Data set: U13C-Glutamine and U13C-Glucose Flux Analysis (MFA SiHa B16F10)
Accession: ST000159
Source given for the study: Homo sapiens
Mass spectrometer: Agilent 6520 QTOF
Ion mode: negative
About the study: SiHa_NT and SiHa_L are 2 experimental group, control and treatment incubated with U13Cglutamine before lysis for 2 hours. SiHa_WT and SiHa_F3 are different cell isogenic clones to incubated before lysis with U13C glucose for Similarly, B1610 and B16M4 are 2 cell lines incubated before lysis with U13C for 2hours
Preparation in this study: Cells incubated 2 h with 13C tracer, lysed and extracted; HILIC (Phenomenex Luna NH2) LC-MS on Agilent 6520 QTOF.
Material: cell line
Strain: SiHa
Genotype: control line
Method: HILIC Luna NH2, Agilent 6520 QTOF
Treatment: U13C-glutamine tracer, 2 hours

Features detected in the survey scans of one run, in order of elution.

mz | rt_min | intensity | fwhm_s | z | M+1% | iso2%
504.065 | 13.43 | 3.4e3 | 16 | - | - | -
505.068 | 13.43 | 3.2e3 | 17 | - | - | -
324.055 | 13.43 | 2.4e3 | 16 | - | - | -
317.067 | 13.43 | 2.2e3 | 9 | - | - | -
482.081 | 13.43 | 2.2e3 | 18 | - | - | -
494.062 | 13.43 | 1.9e3 | 11 | - | - | -
218.049 | 13.43 | 1.9e3 | 21 | - | - | -
448.091 | 13.43 | 1.7e3 | 11 | - | - | -
513.092 | 13.43 | 1.2e3 | 12 | - | - | -
530.057 | 13.43 | 1.1e3 | 14 | - | - | -
529.060 | 13.43 | 1.1e3 | 11 | - | - | -
327.982 | 13.43 | 1.0e3 | 15 | - | - | -
294.076 | 13.45 | 3.3e3 | 17 | - | - | -
500.054 | 13.45 | 2.8e3 | 13 | - | - | -
325.057 | 13.45 | 2.8e3 | 10 | - | - | -
71.017 | 13.45 | 2.4e3 | 19 | - | - | -
465.117 | 13.45 | 2.1e3 | 17 | - | - | -
508.072 | 13.45 | 1.8e3 | 8 | - | - | -
700.096 | 13.45 | 1.7e3 | 18 | - | - | -
507.080 | 13.45 | 1.6e3 | 12 | - | - | -
503.064 | 13.45 | 1.5e3 | 10 | - | - | -
706.008 | 13.45 | 1.3e3 | 19 | - | - | -
117.020 | 13.45 | 1.2e3 | 8 | - | - | -
685.078 | 13.45 | 1.2e3 | 14 | - | - | -
880.036 | 13.45 | 1.0e3 | 16 | - | - | -
331.070 | 13.47 | 2.7e3 | 9 | - | - | -
461.102 | 13.47 | 2.2e3 | 15 | 1 | 46 | -
460.099 | 13.47 | 2.1e3 | 17 | - | - | -
487.099 | 13.47 | 2.0e3 | 16 | - | - | -
74.028 | 13.47 | 1.7e3 | 9 | - | - | -
478.072 | 13.47 | 1.6e3 | 13 | - | - | -
517.077 | 13.47 | 1.3e3 | 22 | - | - | -
686.085 | 13.47 | 1.2e3 | 15 | - | - | -
678.110 | 13.47 | 1.1e3 | 17 | - | - | -
118.033 | 13.48 | 2.5e3 | 24 | - | - | -
137.047 | 13.48 | 1.1e3 | 18 | - | - | -
699.095 | 13.48 | 1.0e3 | 11 | - | - | -
348.043 | 13.50 | 3.2e3 | 23 | - | - | -
456.085 | 13.50 | 1.8e3 | 18 | - | - | -
527.049 | 13.50 | 1.5e3 | 15 | - | - | -
520.084 | 13.50 | 1.4e3 | 19 | - | - | -
492.079 | 13.50 | 1.3e3 | 17 | - | - | -
696.089 | 13.50 | 1.3e3 | 21 | - | - | -
496.095 | 13.50 | 1.1e3 | 15 | - | - | -
701.096 | 13.50 | 1.1e3 | 16 | - | - | -
91.055 | 13.52 | 2.3e3 | 11 | - | - | -
353.052 | 13.52 | 1.6e3 | 20 | - | - | -
485.095 | 13.52 | 1.2e3 | 12 | - | - | -
546.079 | 13.53 | 1.5e3 | 22 | - | - | -
117.014 | 13.53 | 1.3e3 | 7 | - | - | -
545.077 | 13.53 | 1.3e3 | 23 | - | - | -
228.051 | 13.55 | 3.1e3 | 17 | - | - | -
524.096 | 13.55 | 2.9e3 | 20 | - | - | -
502.111 | 13.55 | 1.9e3 | 10 | - | - | -
518.078 | 13.55 | 1.9e3 | 12 | - | - | -
674.100 | 13.55 | 1.3e3 | 16 | - | - | -
523.094 | 13.57 | 2.9e3 | 20 | - | - | -
514.069 | 13.57 | 2.4e3 | 21 | - | - | -
346.035 | 13.57 | 1.7e3 | 19 | - | - | -
506.111 | 13.57 | 1.2e3 | 12 | - | - | -
497.101 | 13.58 | 3.1e3 | 20 | - | - | -
541.067 | 13.58 | 2.5e3 | 17 | - | - | -
501.110 | 13.58 | 1.7e3 | 17 | - | - | -
693.126 | 13.58 | 1.0e3 | 12 | - | - | -
705.098 | 13.58 | 1.0e3 | 18 | - | - | -
544.076 | 13.58 | 9.9e2 | 22 | - | - | -
536.096 | 13.60 | 2.2e3 | 4 | - | - | -
152.063 | 13.60 | 2.0e3 | 16 | - | - | -
715.114 | 13.60 | 1.7e3 | 15 | - | - | -
368.074 | 13.60 | 1.1e3 | 19 | - | - | -
456.082 | 13.60 | 1.0e3 | 4 | - | - | -
233.066 | 13.62 | 3.5e3 | 28 | - | - | -
153.068 | 13.62 | 2.4e3 | 25 | - | - | -
365.064 | 13.62 | 2.4e3 | 22 | - | - | -
516.125 | 13.62 | 1.4e3 | 13 | - | - | -
550.076 | 13.62 | 1.3e3 | 11 | - | - | -
385.043 | 13.62 | 1.1e3 | 19 | - | - | -
343.084 | 13.63 | 3.2e3 | 20 | - | - | -
521.094 | 13.63 | 1.7e3 | 13 | - | - | -
181.009 | 13.63 | 1.3e3 | 13 | - | - | -
710.103 | 13.63 | 1.3e3 | 13 | 1 | 37 | -
537.105 | 13.63 | 1.3e3 | 11 | - | - | -
531.086 | 13.63 | 1.3e3 | 14 | - | - | -
737.104 | 13.63 | 1.1e3 | 17 | - | - | -
409.072 | 13.63 | 1.0e3 | 12 | - | - | -
719.122 | 13.63 | 1.0e3 | 20 | - | - | -
102.058 | 13.65 | 3.2e3 | 18 | - | - | -
336.075 | 13.65 | 1.7e3 | 12 | - | - | -
518.083 | 13.65 | 1.4e3 | 10 | - | - | -
560.094 | 13.67 | 3.4e3 | 20 | - | - | -
528.091 | 13.67 | 2.5e3 | 26 | - | - | -
344.086 | 13.67 | 2.4e3 | 16 | - | - | -
353.044 | 13.67 | 1.3e3 | 10 | - | - | -
317.087 | 13.68 | 3.6e3 | 15 | - | - | -
555.078 | 13.68 | 3.5e3 | 16 | 1 | 29 | 22
341.084 | 13.68 | 2.6e3 | 12 | - | - | -
536.104 | 13.68 | 2.6e3 | 12 | - | - | -
543.126 | 13.68 | 2.1e3 | 22 | - | - | -
366.067 | 13.68 | 2.0e3 | 21 | - | - | -
130.042 | 13.68 | 1.9e3 | 21 | - | - | -
